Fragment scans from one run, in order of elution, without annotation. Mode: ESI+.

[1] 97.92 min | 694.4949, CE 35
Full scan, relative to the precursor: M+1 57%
m/e	height
607.361	9
663.414	100

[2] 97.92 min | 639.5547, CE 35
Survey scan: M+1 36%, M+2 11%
m/e	height
191.049	4
204.992	9
219.101	11
247.179	3
249.286	4
369.362	15
371.150	19
387.223	55
389.385	100
390.377	26
404.924	5
406.365	27
407.051	47
408.052	12
429.822	5
581.559	3
595.489	3
611.530	16
612.627	7
621.552	69
622.525	38
623.271	5

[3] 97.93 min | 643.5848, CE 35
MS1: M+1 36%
m/e	height
284.258	13
351.119	10
355.011	15
372.186	27
385.452	11
389.422	10
391.360	35
395.398	10
398.767	13
399.695	12
406.918	14
469.417	17
526.388	13
565.478	13
597.122	29
598.667	26
599.845	21
608.197	16
620.054	16
624.677	79
625.620	100
626.569	22

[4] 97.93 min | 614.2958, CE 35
m/e	height
221.028	11
282.301	12
353.194	19
357.240	24
415.294	62
464.932	14
509.582	17
539.395	13
553.682	24
555.473	17
556.521	10
557.954	11
558.656	13
564.425	12
565.530	10
567.619	41
568.443	16
582.173	11
595.467	50
596.284	32
596.895	40
597.509	100

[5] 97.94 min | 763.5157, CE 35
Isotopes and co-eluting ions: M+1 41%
m/e	height
403.244	30
468.221	25
508.352	16
509.251	32
519.455	12
526.811	14
544.740	12
579.022	18
591.232	11
603.383	25
661.547	35
679.890	14
689.452	13
701.696	11
710.788	13
717.682	39
722.795	13
731.426	22
735.184	15
744.416	18
745.528	100
747.602	23

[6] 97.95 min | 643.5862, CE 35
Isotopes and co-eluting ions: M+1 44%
m/e	height
291.234	18
319.309	16
331.220	19
389.254	15
390.324	27
391.353	21
409.013	28
410.100	30
505.772	14
509.585	14
555.579	22
568.129	14
571.636	22
596.909	25
602.400	16
607.426	19
608.361	19
611.168	24
616.908	18
625.041	98
625.644	100
626.524	15

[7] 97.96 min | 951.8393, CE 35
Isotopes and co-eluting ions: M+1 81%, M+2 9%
m/e	height
431.250	15
433.210	5
447.110	6
449.107	6
683.308	4
697.641	43
698.651	15
701.528	10
934.517	4
935.341	17
935.952	100
936.924	60

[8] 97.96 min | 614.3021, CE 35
m/e	height
265.243	10
282.343	8
283.240	7
309.169	9
325.344	7
358.942	9
371.417	9
375.289	8
415.291	48
425.254	7
553.626	19
557.996	18
567.504	23
568.112	8
569.087	15
571.613	12
577.472	15
579.374	10
581.555	8
595.302	50
596.414	46
597.324	100

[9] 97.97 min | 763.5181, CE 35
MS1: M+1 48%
m/e	height
279.227	28
315.277	27
427.333	17
473.309	22
561.508	38
603.520	18
647.801	31
661.512	41
675.406	26
683.649	21
691.844	20
700.866	47
703.719	17
709.099	24
714.305	23
719.447	23
727.587	33
744.758	100
745.761	100
746.548	28
747.694	29
754.266	27

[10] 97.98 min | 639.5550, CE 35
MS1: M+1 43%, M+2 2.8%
m/e	height
191.113	3
204.960	9
219.070	8
261.324	3
283.296	4
319.146	3
369.371	9
371.328	17
373.087	5
387.151	35
389.272	100
404.322	4
406.937	57
429.928	5
553.619	3
593.063	6
611.538	16
620.867	20
621.616	54
622.295	5

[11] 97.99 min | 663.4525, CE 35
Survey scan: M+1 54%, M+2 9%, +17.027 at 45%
m/e	height
495.372	6
551.336	53
607.337	100
645.383	3

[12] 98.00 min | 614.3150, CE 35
m/e	height
255.144	7
277.178	9
283.270	11
383.250	12
411.241	12
415.302	45
425.366	10
502.597	9
513.356	10
552.872	13
553.573	11
555.628	9
558.562	21
565.507	8
567.526	24
568.433	11
571.470	7
572.838	10
578.578	11
595.548	57
596.571	50
597.452	100

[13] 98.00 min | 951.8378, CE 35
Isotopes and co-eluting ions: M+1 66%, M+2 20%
m/e	height
431.129	10
697.563	31
698.741	11
701.528	9
935.850	100
936.881	39

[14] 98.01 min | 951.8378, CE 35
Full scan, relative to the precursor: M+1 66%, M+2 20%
m/e	height
431.255	5
432.271	7
433.264	4
684.314	4
697.926	8
698.680	21
699.818	8
701.470	4
702.426	8
893.801	5
919.015	4
935.492	8
936.847	100
937.935	26

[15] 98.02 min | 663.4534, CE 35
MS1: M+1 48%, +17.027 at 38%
m/e	height
495.345	6
551.414	52
607.333	100

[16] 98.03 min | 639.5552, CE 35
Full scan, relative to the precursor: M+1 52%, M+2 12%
m/e	height
186.970	5
200.866	5
205.036	8
219.086	7
253.104	4
311.290	5
369.365	16
371.233	14
386.254	4
387.193	28
388.000	3
389.308	100
405.117	5
406.825	63
409.111	3
533.228	3
579.615	7
592.868	4
597.908	3
611.691	12
620.894	22
621.577	60

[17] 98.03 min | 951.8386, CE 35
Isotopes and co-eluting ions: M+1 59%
m/e	height
431.125	11
697.627	25
698.683	8
701.416	11
702.271	3
935.863	100
936.984	35

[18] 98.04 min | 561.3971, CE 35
m/e	height
347.387	4
393.320	100
394.388	11
473.457	3
498.891	4
501.563	8
503.050	8
515.055	5
517.171	5
528.905	4
529.591	5
530.336	3
533.276	3
542.577	16
543.480	47
544.400	3

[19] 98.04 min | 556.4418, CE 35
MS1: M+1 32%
m/e	height
371.301	100
537.904	3
539.048	29

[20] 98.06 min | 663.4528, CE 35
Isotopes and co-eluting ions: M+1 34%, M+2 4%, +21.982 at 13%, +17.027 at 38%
m/e	height
495.429	9
551.347	53
607.367	100

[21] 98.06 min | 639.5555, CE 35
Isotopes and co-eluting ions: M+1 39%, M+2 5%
m/e	height
205.031	12
219.070	9
253.001	4
267.179	4
341.211	4
359.349	6
369.266	18
371.293	22
387.221	52
388.848	33
389.469	100
404.907	6
406.447	19
407.054	76
430.080	5
553.653	5
563.341	8
593.768	6
603.139	5
611.564	24
620.769	29
621.569	89

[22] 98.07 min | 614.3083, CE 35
m/e	height
221.052	13
263.063	14
323.365	13
367.362	18
407.399	10
415.261	37
441.299	10
451.318	10
462.919	13
539.593	12
553.517	36
558.570	14
564.438	11
565.650	12
567.537	50
568.374	19
569.414	31
577.416	12
583.418	11
595.420	90
596.494	100
597.328	71

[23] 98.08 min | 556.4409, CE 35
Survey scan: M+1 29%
m/e	height
177.137	3
283.255	3
371.242	100
538.585	13
539.305	23

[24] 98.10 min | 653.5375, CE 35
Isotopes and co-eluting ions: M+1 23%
m/e	height
323.184	5
383.314	3
387.358	5
401.304	6
403.212	11
439.420	4
599.686	8
607.432	3
611.464	3
621.366	4
634.811	18
635.600	100

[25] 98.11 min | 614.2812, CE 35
m/e	height
371.294	20
379.308	13
415.357	34
462.091	12
472.676	11
479.215	14
483.378	13
502.392	11
541.265	11
542.738	12
551.280	17
553.862	10
557.487	14
558.472	23
565.517	18
567.487	27
568.666	14
570.879	13
578.443	21
595.546	91
596.591	100
597.409	90

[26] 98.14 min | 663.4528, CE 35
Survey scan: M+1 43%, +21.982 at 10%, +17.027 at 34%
m/e	height
495.308	6
496.322	5
551.361	43
552.374	40
607.415	100
608.475	77
645.623	4
646.577	6

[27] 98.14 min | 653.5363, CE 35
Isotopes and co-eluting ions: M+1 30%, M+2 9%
m/e	height
265.317	4
323.268	5
383.392	6
387.094	5
401.360	5
403.332	12
407.111	3
443.365	5
599.636	4
635.043	24
635.689	100

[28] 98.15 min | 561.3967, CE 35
m/e	height
287.355	3
331.369	5
393.340	100
394.364	14
413.238	3
415.241	4
421.171	3
473.253	7
489.494	5
499.558	5
500.416	3
501.149	4
503.268	13
515.447	5
517.577	4
525.498	11
530.674	4
542.644	13
543.533	37
544.386	5

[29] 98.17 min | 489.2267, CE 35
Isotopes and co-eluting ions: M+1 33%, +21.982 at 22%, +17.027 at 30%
m/e	height
157.015	10
173.129	7
185.155	8
191.188	10
192.023	6
203.220	11
207.166	33
209.185	15
228.997	38
247.180	22
263.205	6
265.138	15
293.105	33
369.276	38
383.125	100
389.371	6
401.316	13
446.704	6
453.366	10
470.467	36
471.470	38
472.659	12

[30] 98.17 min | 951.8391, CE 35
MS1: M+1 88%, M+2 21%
m/e	height
431.287	9
447.177	5
683.524	3
697.684	27
701.593	9
934.003	5
934.946	11
935.996	100

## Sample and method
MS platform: LTQ-FT (Thermo Fisher Scientific)
Run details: blank or medium control
Study: LC-MS analysis of parsley
